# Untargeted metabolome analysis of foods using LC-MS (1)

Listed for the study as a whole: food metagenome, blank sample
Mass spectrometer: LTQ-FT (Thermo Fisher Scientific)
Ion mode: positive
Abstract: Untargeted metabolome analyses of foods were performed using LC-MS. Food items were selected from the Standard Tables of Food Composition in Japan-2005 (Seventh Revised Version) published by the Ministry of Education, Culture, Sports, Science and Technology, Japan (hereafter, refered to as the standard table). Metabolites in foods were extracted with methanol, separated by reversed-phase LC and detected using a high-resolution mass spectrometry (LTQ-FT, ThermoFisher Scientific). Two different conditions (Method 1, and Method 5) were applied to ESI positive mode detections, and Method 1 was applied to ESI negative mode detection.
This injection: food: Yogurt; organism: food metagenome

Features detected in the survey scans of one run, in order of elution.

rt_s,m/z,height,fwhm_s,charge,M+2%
1195,353.192,5.5e3,21,-,-
1198,748.636,9.6e3,54,-,-
1198,962.240,8.2e3,188,-,-
1198,485.105,6.2e3,59,-,-
1201,808.329,2.6e4,16,1,-
1201,526.256,1.7e4,22,-,-
1201,838.133,5.1e3,62,-,-
1203,377.203,1.2e4,14,-,-
1203,562.071,7.8e3,11,-,-
1203,677.015,7.4e3,118,-,-
1203,518.834,4.5e3,70,-,-
1206,712.692,5.6e3,14,-,-
1209,521.255,5.4e4,19,1,-
1209,267.802,8.8e3,20,-,-
1212,401.199,1.2e4,22,-,-
1212,401.475,5.8e3,19,-,-
1215,725.195,1.7e4,151,-,-
1215,562.949,8.6e3,41,-,-
1215,619.253,7.6e3,89,-,-
1217,837.131,1.4e4,141,-,-
1220,783.212,1.1e4,106,1,-
1220,709.200,7.5e3,52,-,-
1222,775.131,1.1e4,144,-,-
1222,668.226,6.3e3,21,-,-
1225,967.411,7.4e3,11,-,-
1230,616.256,1.2e4,20,-,-
1233,776.330,1.7e4,17,1,-
1233,1124.092,5.7e3,25,-,-
1235,434.223,1.4e5,22,1,4
1235,750.199,7.9e3,80,-,-
1235,463.203,6.6e3,19,-,-
1235,443.047,6.5e3,69,-,-
1238,646.322,7.0e3,17,-,-
1238,1127.636,6.0e3,23,-,-
1238,563.826,4.6e3,18,-,-
1240,603.259,1.6e4,22,1,-
1240,261.144,7.3e3,20,-,-
1240,748.646,5.4e3,25,-,-
1240,836.118,4.6e3,14,-,-
1242,843.093,9.6e3,51,-,-
1242,777.128,6.1e3,96,-,-
1242,536.231,5.3e3,20,-,-
1245,230.982,1.4e4,17,-,-
1245,442.039,1.4e4,20,-,-
1245,275.008,1.1e4,17,-,-
1245,437.061,9.6e3,20,-,-
1245,576.099,9.1e3,28,-,-
1250,619.259,5.9e3,23,-,-
1250,306.165,4.6e3,18,-,-
1253,440.228,4.7e3,21,-,-
1253,807.165,4.5e3,21,-,-
1255,440.223,5.7e3,21,-,-
1258,561.195,4.6e3,11,-,-
1261,262.164,1.7e4,26,-,-
1261,547.143,5.1e3,49,-,-
1266,337.671,7.4e3,25,-,-
1271,612.643,6.6e3,46,-,-
1274,218.138,8.5e4,29,1,-
1274,562.071,6.1e3,29,-,-
1274,705.301,5.9e3,20,-,-
1274,674.329,4.9e3,29,-,-
1276,562.950,8.1e3,78,-,-
1278,273.647,8.7e3,24,-,-
1281,546.288,1.2e4,28,-,-
1281,327.663,5.8e3,20,-,-
1284,307.121,1.5e4,27,-,-
1284,273.646,7.7e3,28,-,-
1287,257.113,5.0e3,16,-,-
1291,516.209,6.9e3,16,-,-
1291,1124.104,5.4e3,42,-,-
1294,820.363,1.4e4,24,-,-
1297,447.207,1.1e4,27,-,-
1301,478.249,2.2e5,25,1,4
1301,760.343,1.9e4,32,1,-
1303,519.209,7.8e3,65,-,-
1303,563.830,4.8e3,66,-,-
1305,843.088,8.6e3,30,-,-
1308,677.021,5.6e3,37,-,-
1308,563.209,4.7e3,28,-,-
1310,254.161,2.4e5,34,1,-
1310,613.782,8.8e3,24,-,-
1310,589.514,5.8e3,22,-,-
1312,635.285,1.0e4,24,-,-
1312,1127.641,5.3e3,47,-,-
1317,519.216,8.9e3,16,-,-
1317,589.266,6.1e3,21,-,-
1332,629.253,5.0e3,58,-,-
1334,347.191,6.3e3,20,-,-
1336,374.179,3.1e4,20,2,-
1336,748.345,7.7e3,16,-,-
1336,343.441,6.6e3,83,-,-
1341,172.169,6.9e3,487,-,-
1351,391.218,1.1e5,25,1,-
1351,544.800,1.8e4,23,2,-
1351,363.536,1.1e4,19,3,-
1351,519.219,9.2e3,41,-,-
1351,182.081,6.3e3,23,-,-
1351,516.971,5.8e3,95,-,-
1355,746.328,1.7e5,28,1,10
1355,373.669,3.5e4,28,-,-
1359,316.657,9.3e3,25,-,-
1359,562.070,8.5e3,79,-,-
1364,277.839,2.0e5,21,3,-
1364,416.255,9.4e4,21,2,-
1364,390.184,1.0e4,29,2,-
1364,612.642,7.9e3,75,-,-
1364,395.977,7.5e3,18,-,-
1364,831.505,6.8e3,16,-,-
1364,195.087,4.6e3,134,-,-
1369,1122.343,6.1e3,44,-,-
1372,326.701,2.3e4,20,-,-
1372,326.952,1.5e4,24,-,-
1372,331.519,1.4e4,24,3,-
1372,379.705,1.3e4,20,2,-
1372,435.265,9.8e3,20,-,-
1372,389.202,9.2e3,23,-,-
1375,461.194,2.5e4,18,2,-
1375,230.982,1.0e4,15,-,-
1375,275.008,8.7e3,32,-,-
1375,242.034,5.1e3,36,-,-
1379,453.721,1.2e4,18,2,-
1379,519.226,8.2e3,57,-,-
1379,442.202,8.2e3,12,-,-
1379,432.243,8.1e3,19,-,-
1383,454.703,1.9e4,24,2,-
1392,500.746,2.2e5,18,2,-
1392,964.821,1.1e4,30,-,-
1392,967.421,8.7e3,50,-,-
1392,747.086,7.0e3,37,-,-
1396,959.672,8.8e3,96,-,-
1396,560.319,7.5e3,75,-,-
1401,502.274,1.2e5,15,2,-
1401,335.184,9.9e4,15,3,-
1401,436.341,4.6e3,76,-,-
1406,355.198,6.5e4,24,3,-
1406,505.237,4.1e4,19,-,-
1406,696.291,3.8e4,19,-,-
1406,532.293,3.1e4,24,2,-
1406,460.362,5.2e3,43,-,-
1406,304.248,4.5e3,408,-,-
1411,347.679,4.9e4,19,2,-
1411,718.276,2.0e4,24,-,-
1416,386.691,4.0e4,20,-,-
1416,258.130,2.3e4,20,-,-
1416,359.643,1.2e4,20,-,-
1416,215.138,5.0e3,34,-,-
1420,723.185,4.9e3,42,-,-
1426,500.221,7.8e4,19,-,-
1426,344.848,5.4e4,19,3,-
1426,416.204,4.7e4,19,-,-
1426,516.768,3.1e4,19,-,-
1426,377.202,2.9e4,24,1,-
1426,279.133,7.7e3,118,-,-
1430,482.739,7.0e4,24,2,-
1430,373.181,3.7e4,14,-,-
1430,1120.610,8.6e3,104,-,-
1435,540.755,7.2e4,18,2,-
1435,528.276,4.2e4,18,-,-
1435,1080.502,3.7e4,28,-,-
1435,802.442,2.6e4,33,-,-
1435,706.322,2.5e4,18,-,-
1435,813.337,2.1e4,104,1,-
1435,843.092,1.3e4,120,-,-
1435,962.242,1.3e4,38,-,-
1435,967.416,1.2e4,213,-,-
1435,959.677,1.1e4,47,-,-
1435,1124.109,9.9e3,66,-,-
1435,253.118,9.7e3,18,-,-
1435,612.644,8.1e3,28,-,-
1435,615.791,7.9e3,70,-,-
1435,841.113,7.7e3,66,-,-
1435,517.344,6.2e3,100,-,-
1439,402.192,5.6e4,14,-,-
1439,494.297,3.8e4,18,-,-
1439,247.652,2.0e4,19,-,-
1439,673.220,9.4e3,101,-,-
1439,482.100,4.9e3,38,-,-
1444,483.736,1.8e4,43,-,-
1449,681.566,5.3e4,19,-,-
1449,681.315,3.1e4,19,2,-
1449,545.455,2.0e4,19,-,-
1449,682.067,2.0e4,19,-,-
1449,545.253,1.5e4,19,-,-
1449,656.310,1.4e4,28,-,-
1449,545.856,1.1e4,19,-,-
1463,416.195,1.1e5,24,3,-
1463,623.788,4.9e4,19,2,-
1468,312.191,1.8e4,76,-,-
1468,505.232,8.1e3,20,-,-
1468,332.688,4.8e3,58,-,-
1472,552.223,8.4e4,20,2,-
1472,593.223,1.8e4,30,-,-
1472,554.732,7.5e3,29,-,-
1472,441.755,7.3e3,25,-,-
1478,398.907,6.6e4,20,3,-
1483,616.251,1.7e5,20,2,-
1483,590.776,8.9e4,25,2,-
1483,520.545,3.9e4,20,-,-
1488,585.516,7.4e4,20,-,-
1488,585.266,6.2e4,20,2,-
1488,416.637,3.3e4,20,-,-
1488,416.437,2.7e4,24,-,-
1488,513.791,6.1e3,92,-,-
1488,444.244,5.2e3,61,-,-
1493,558.785,4.5e4,19,2,-
1493,547.243,9.2e3,34,-,-
1493,748.642,8.5e3,76,-,-
1493,220.081,5.2e3,18,-,-
1497,307.511,1.0e5,18,3,-
1497,460.763,5.5e4,18,2,-
1497,594.754,5.1e4,18,-,-
1497,387.223,3.3e4,28,-,-
1497,665.306,1.5e4,18,2,-
1497,747.088,6.9e3,18,-,-
1502,316.844,6.1e4,18,-,-
1502,433.228,3.3e4,73,1,-
1502,343.197,8.1e3,186,-,-
1502,797.365,6.3e3,76,-,-
1506,594.287,2.3e4,18,-,-
1506,490.193,1.5e4,33,-,-
1511,354.577,2.8e4,19,-,-
1511,266.185,8.5e3,26,-,-
1516,396.734,2.2e5,22,2,-
1516,264.825,2.7e4,14,-,-
1516,278.500,2.6e4,17,-,-
1516,342.863,1.3e4,140,-,-
1516,276.442,1.2e4,19,-,-
1516,517.715,1.1e4,299,-,-
1516,656.834,5.3e3,23,-,-
1520,401.246,6.7e4,13,3,-
1520,301.437,2.6e4,13,-,-
1520,601.364,2.0e4,17,-,-
1520,1127.639,8.0e3,60,-,-
1520,460.361,6.9e3,57,-,-
1520,675.747,6.3e3,45,-,-
1520,314.109,5.8e3,23,-,-
1525,420.126,7.8e4,21,1,-
1525,404.152,3.1e4,21,-,-
1525,219.134,1.7e4,49,-,-
1525,561.193,1.1e4,227,-,-
1525,547.308,1.0e4,84,-,-
1528,382.170,1.3e5,21,1,-
1528,257.525,5.0e4,21,3,-
1528,600.300,2.0e4,40,-,-
1528,385.783,1.5e4,21,-,-
1528,996.437,1.5e4,16,-,-
1528,738.309,1.2e4,30,-,-
1528,962.234,1.2e4,84,-,-
1528,345.194,1.2e4,21,-,-
1528,518.834,4.7e3,123,-,-
1532,424.164,4.2e4,21,2,-
1532,847.321,3.6e4,21,1,-
1532,304.186,3.4e4,25,-,-
1532,320.854,2.3e4,22,3,-
1532,615.785,5.9e3,60,-,-
1536,371.504,1.5e4,17,-,-
1536,446.706,6.8e3,52,-,-
1541,546.238,2.2e4,28,-,-
1546,508.242,4.6e4,52,1,-
1551,554.771,1.5e5,20,2,-
1551,1108.533,6.5e4,20,-,-
1551,599.300,3.1e4,80,-,-
1551,401.726,3.0e4,187,1,-
1551,1153.631,2.4e4,55,1,-
1551,563.832,8.8e3,289,-,-
1556,615.274,1.2e5,90,1,11
1556,479.776,1.2e5,20,2,-
1556,320.187,7.8e4,20,3,-
1556,283.173,2.0e4,20,-,-
1556,689.238,1.3e4,20,-,-
1556,797.356,6.5e3,71,-,-
1561,777.393,1.1e5,130,1,-
1561,458.758,8.1e4,20,2,-
1561,306.174,5.0e4,20,-,-
1561,674.334,1.1e4,20,-,-
1561,612.644,9.0e3,149,-,-
1561,816.355,8.3e3,36,-,-
1561,382.186,5.3e3,66,-,-
1566,402.227,1.8e4,187,-,-
1566,368.165,8.5e3,92,-,-
1566,675.735,5.5e3,35,-,-
1571,314.109,2.4e4,20,-,-
1571,814.338,6.9e3,55,-,-
1571,428.216,5.9e3,145,3,-
1577,519.265,5.6e4,25,2,-
1577,526.243,3.8e4,20,-,-
1577,1051.480,1.9e4,20,-,-
1582,964.816,1.0e4,71,-,-
1582,392.287,8.8e3,577,-,-
1586,504.229,2.5e5,25,1,5
1586,734.318,1.4e5,82,1,10
1586,815.351,2.6e4,61,-,-
1586,779.403,9.4e3,97,1,-
1586,556.364,9.4e3,30,-,-
1586,799.378,8.1e3,51,-,-
1591,166.086,4.0e4,30,-,-
1591,642.285,8.0e3,20,-,-
1596,501.265,3.3e4,25,-,-
1596,890.405,1.6e4,31,-,-
1596,803.454,7.7e3,71,-,-
1602,863.379,3.2e4,96,1,-
1602,367.663,2.7e4,82,1,-
1602,1000.469,1.2e4,37,2,-
1602,614.737,8.8e3,56,-,-
1607,431.692,2.7e4,91,2,-
1607,667.641,6.3e3,20,-,-
1612,586.710,9.4e3,77,-,-
1612,571.728,4.9e3,46,-,-
1617,862.377,7.5e4,97,-,-
1617,556.752,1.7e4,37,2,-
1617,977.436,1.4e4,36,-,-
1617,371.503,9.3e3,31,-,-
1617,578.726,7.3e3,87,-,-
1622,414.703,1.9e4,21,-,-
1622,568.263,1.5e4,52,2,-
1622,586.204,5.2e3,31,-,-
1628,495.722,1.8e4,107,-,-
1633,560.253,1.3e5,122,2,-
1633,494.757,2.4e4,31,-,-
1633,658.286,7.7e3,56,-,-
1633,562.067,5.3e3,37,-,-
1638,731.297,4.0e4,21,2,-
1638,990.435,2.3e4,107,-,-
1638,843.094,1.2e4,77,-,-
1638,520.605,7.3e3,246,-,-
1638,803.444,5.4e3,21,-,-
1643,606.316,1.9e4,30,-,-
1643,849.341,1.2e4,87,1,-
1643,675.751,6.9e3,36,-,-
1643,332.660,6.4e3,71,-,-
1648,219.134,1.2e5,30,1,-
1648,664.313,6.0e4,81,1,-
1648,626.253,3.6e4,24,-,-
1648,738.300,3.2e4,24,-,-
1648,657.286,2.3e4,61,-,-
1648,438.254,6.8e3,29,-,-
1653,1019.451,1.9e5,24,1,14
1653,1118.494,5.6e4,122,1,-
1653,420.738,5.1e4,81,2,-
1653,510.230,4.8e4,29,2,-
1653,420.989,4.7e4,76,2,-
1653,232.154,3.2e4,56,-,-
1653,473.203,1.9e4,19,-,-
1653,962.242,1.6e4,258,-,-
1653,964.821,1.4e4,50,-,-
1653,520.712,7.3e3,40,-,-
1657,559.751,2.5e5,127,-,-
1657,560.648,5.5e4,76,1,-
1657,991.449,1.2e4,50,-,-
1657,677.015,1.1e4,86,-,-
1657,1127.616,8.0e3,50,-,-
1657,477.517,6.8e3,25,-,-
1657,848.408,5.9e3,76,-,-
1663,372.163,2.7e5,25,2,-
1663,743.319,1.2e5,25,1,-
1663,605.313,8.0e4,65,-,-
1663,776.357,3.5e4,65,-,-
1663,972.389,1.7e4,76,-,-
1663,283.262,5.2e3,138,-,-
1668,1106.480,8.2e4,26,-,-
1668,606.088,4.8e4,21,-,-
1668,553.746,4.7e4,26,2,-
1668,757.607,4.6e4,21,-,-
1668,959.676,1.5e4,76,-,-
1668,847.065,8.0e3,30,3,-
1673,542.256,1.1e5,15,-,-
1673,326.187,8.7e4,21,-,-
1673,542.457,8.4e4,20,-,-
1673,542.056,7.9e4,20,-,-
1673,542.657,5.2e4,20,-,-
1673,235.814,5.1e4,26,3,-
1673,360.942,1.7e4,21,-,-
1673,562.949,1.7e4,91,-,-
1673,675.743,8.9e3,31,-,-
1673,977.402,8.9e3,65,-,-
1678,332.704,2.0e5,26,2,-
1678,677.567,1.9e5,20,2,-
1678,677.317,1.4e5,20,2,-
1678,664.401,5.3e4,20,-,-
1678,560.983,4.4e4,87,3,-
1678,542.856,2.3e4,20,-,-
1678,563.830,1.2e4,142,-,-
1678,674.480,9.7e3,152,-,-
1678,747.087,9.1e3,127,-,-
1678,814.311,5.3e3,50,-,-
1683,220.118,1.7e5,31,1,-
1683,619.256,7.8e4,26,-,-
1683,1000.460,5.1e4,15,2,-
1683,461.210,4.7e4,31,-,-
1683,477.183,2.8e4,25,-,-
1683,258.073,2.2e4,31,-,-
1683,360.212,1.7e4,31,-,-
1683,493.148,1.1e4,20,-,-
1683,840.462,1.0e4,65,-,-
1683,538.776,8.9e3,41,-,-
1688,457.497,4.0e4,87,2,-
1688,457.747,3.8e4,82,2,-
1688,508.242,1.1e4,75,-,-
1688,934.920,6.7e3,41,-,-
1688,428.554,5.4e3,56,-,-
